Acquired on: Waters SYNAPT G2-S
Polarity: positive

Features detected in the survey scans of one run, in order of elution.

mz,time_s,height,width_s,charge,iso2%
279.091,409,1.2e3,29,-,-
319.150,409,1.1e3,57,-,-
413.213,409,1.1e3,17,-,-
333.204,409,6.9e2,49,-,-
469.201,409,5.5e2,37,-,-
495.218,413,1.9e3,25,-,-
275.199,413,1.7e3,66,-,-
319.188,413,1.6e3,24,-,-
419.237,413,1.5e3,29,-,-
273.107,413,1.3e3,17,-,-
261.183,413,1.1e3,45,-,-
379.207,413,1.1e3,25,-,-
414.267,413,1.0e3,94,-,-
137.096,413,9.3e2,29,-,-
207.173,418,2.2e3,20,-,-
365.192,418,1.8e3,29,-,-
179.142,418,1.6e3,17,-,-
377.228,418,1.4e3,49,-,-
416.195,418,1.3e3,41,-,-
347.180,418,1.2e3,20,-,-
439.228,418,1.1e3,32,-,-
391.207,418,1.1e3,74,-,-
421.216,418,9.8e2,29,-,-
541.297,418,9.7e2,37,-,-
533.231,418,8.6e2,40,-,-
144.991,418,7.9e2,25,-,-
309.202,418,5.9e2,25,-,-
455.222,421,1.7e3,20,-,-
149.132,421,1.6e3,24,-,-
487.227,421,1.5e3,29,-,-
415.130,421,1.2e3,12,-,-
137.132,421,1.1e3,32,-,-
375.213,421,9.9e2,44,-,-
289.177,421,7.4e2,60,-,-
357.202,421,7.3e2,28,-,-
367.207,421,7.0e2,32,-,-
213.163,425,1.9e3,32,-,-
507.218,425,1.5e3,37,-,-
335.183,425,8.2e2,57,-,-
511.249,429,2.5e3,25,-,-
325.161,429,2.2e3,20,-,-
384.272,429,2.1e3,49,-,-
319.225,429,7.5e2,21,-,-
252.159,429,7.1e2,28,-,-
337.197,429,6.9e2,25,-,-
345.201,429,6.0e2,41,-,-
523.247,429,5.5e2,32,-,-
239.088,429,4.5e2,45,-,-
291.194,429,4.3e2,36,-,-
483.250,433,2.2e3,12,-,-
163.147,433,1.7e3,17,-,-
631.339,433,1.5e3,25,-,-
243.209,433,7.8e2,52,-,-
308.205,433,6.2e2,17,-,-
273.145,433,6.2e2,32,-,-
207.109,433,5.9e2,32,-,-
361.144,433,5.5e2,48,-,-
241.192,433,4.4e2,17,-,-
435.233,433,2.9e2,28,-,-
382.257,438,2.0e3,21,-,-
459.193,438,1.7e3,45,-,-
279.092,438,1.6e3,36,-,-
301.074,438,1.5e3,122,-,-
279.231,438,1.4e3,17,-,-
471.255,438,6.3e2,28,-,-
337.236,438,3.7e2,25,-,-
370.202,441,2.2e3,15,-,-
191.179,441,1.3e3,20,-,-
148.112,441,6.1e2,85,-,-
309.206,441,5.7e2,20,-,-
383.164,441,5.1e2,20,-,-
181.121,441,4.0e2,28,-,-
142.966,441,3.9e2,28,-,-
182.057,441,2.8e2,68,-,-
485.267,446,2.4e3,12,-,-
495.251,446,1.5e3,25,-,-
217.031,446,1.4e3,25,-,-
297.183,446,1.3e3,12,-,-
311.273,446,5.7e2,28,-,-
199.180,446,5.7e2,96,-,-
140.995,446,5.0e2,71,-,-
174.089,446,3.2e2,20,-,-
165.091,449,1.7e3,15,-,-
519.252,449,1.6e3,16,-,-
517.234,449,1.6e3,16,-,-
143.959,449,6.6e2,92,-,-
481.274,449,4.6e2,23,-,-
407.202,449,4.1e2,35,-,-
435.175,449,3.2e2,33,-,-
287.099,449,2.7e2,48,-,-
181.071,453,5.5e2,96,-,-
317.171,453,4.2e2,33,-,-
119.957,453,3.2e2,76,-,-
332.093,453,2.2e2,52,-,-
321.239,453,2.1e2,35,-,-
537.300,458,2.3e3,13,-,-
405.223,458,2.2e3,13,-,-
277.176,458,6.4e2,20,-,-
273.166,458,4.9e2,68,-,-
156.042,458,4.9e2,88,-,-
149.023,458,3.7e2,23,-,-
317.210,458,3.5e2,36,-,-
231.139,458,2.2e2,21,-,-
251.126,461,1.5e3,25,-,-
464.279,461,9.1e2,31,1,-
505.273,461,5.3e2,31,-,-
527.312,461,4.7e2,25,-,-
261.131,461,3.4e2,28,-,-
467.258,461,3.3e2,28,-,-
125.972,461,3.0e2,56,-,-
309.201,461,2.6e2,21,-,-
156.889,461,2.4e2,40,-,-
403.207,466,8.1e2,28,-,-
433.180,466,8.0e2,12,-,-
329.176,466,2.6e2,40,-,-
137.133,466,1.7e2,20,-,-
219.174,469,2.4e3,20,-,-
350.252,469,2.2e3,33,1,-
165.992,469,5.3e2,28,-,-
507.290,469,4.2e2,28,-,-
233.076,469,2.7e2,68,-,-
194.117,474,8.9e2,121,-,-
329.228,474,7.4e2,20,-,-
102.954,474,6.7e2,84,-,-
112.967,474,3.5e2,68,-,-
109.970,474,2.3e2,28,-,-
259.165,477,4.4e2,43,-,-
293.172,477,3.4e2,36,-,-
174.091,481,4.4e2,36,-,-
174.127,481,4.4e2,28,-,-
116.972,481,3.6e2,63,-,-
304.299,481,3.3e2,20,-,-
142.988,481,3.1e2,31,-,-
265.177,481,2.8e2,36,-,-
449.195,481,2.3e2,33,-,-
171.118,481,1.8e2,16,-,-
285.201,486,5.7e2,16,-,-
239.086,486,3.5e2,44,-,-
137.964,486,3.5e2,76,-,-
280.097,486,3.4e2,16,-,-
230.143,486,2.7e2,35,-,-
257.136,486,2.4e2,33,-,-
307.186,489,2.3e3,16,-,-
201.073,489,3.0e2,59,-,-
158.095,489,2.0e2,20,-,-
375.212,494,2.1e3,13,-,-
235.204,494,3.4e2,51,-,-
128.957,494,2.6e2,33,-,-
146.980,494,2.4e2,49,-,-
135.969,494,1.9e2,31,-,-
117.959,497,1.3e3,113,-,-
429.237,497,7.2e2,51,-,-
243.883,497,7.0e2,56,-,-
140.992,497,6.8e2,40,-,-
367.243,497,6.5e2,16,-,-
132.056,497,5.6e2,28,-,-
282.220,497,5.6e2,117,-,-
261.129,497,5.2e2,25,-,-
215.888,497,4.4e2,68,-,-
217.883,497,3.5e2,36,-,-
134.070,497,2.9e2,56,-,-
221.162,497,2.3e2,24,-,-
249.182,502,1.1e3,25,-,-
215.125,502,6.1e2,56,-,-
101.965,502,4.6e2,52,-,-
193.131,502,3.6e2,35,-,-
182.961,502,3.3e2,44,-,-
286.308,505,1.2e3,31,-,-
436.342,505,1.1e3,20,-,-
385.176,505,1.0e3,25,-,-
167.987,505,5.3e2,20,-,-
174.089,505,4.9e2,28,-,-
145.954,505,3.5e2,72,-,-
245.098,505,2.7e2,23,-,-
100.014,505,2.5e2,48,-,-
114.981,505,1.7e2,48,-,-
124.964,509,2.4e3,93,-,-
133.063,509,1.9e3,138,-,-
126.960,509,1.0e3,76,-,-
184.887,509,8.7e2,84,-,-
103.956,509,6.4e2,48,-,-
125.107,509,5.1e2,33,-,-
230.139,509,3.7e2,40,-,-
537.298,513,2.3e3,16,-,-
263.197,517,1.2e3,16,-,-
217.104,517,1.1e3,88,-,-
100.510,517,7.1e2,92,-,-
610.858,525,1.6e3,34,-,-
629.887,525,1.0e3,29,-,-
575.992,530,2.1e3,33,-,-
718.403,534,2.3e3,32,-,-
631.353,534,1.4e3,29,-,-
657.366,537,1.9e3,29,-,-
327.249,546,1.3e3,17,-,-
350.264,554,1.9e3,20,-,-
736.517,559,1.4e3,12,-,-
337.101,559,7.6e2,85,-,-
327.099,563,1.7e3,20,-,-
305.243,563,1.5e3,20,-,-
395.239,563,1.2e3,20,-,-
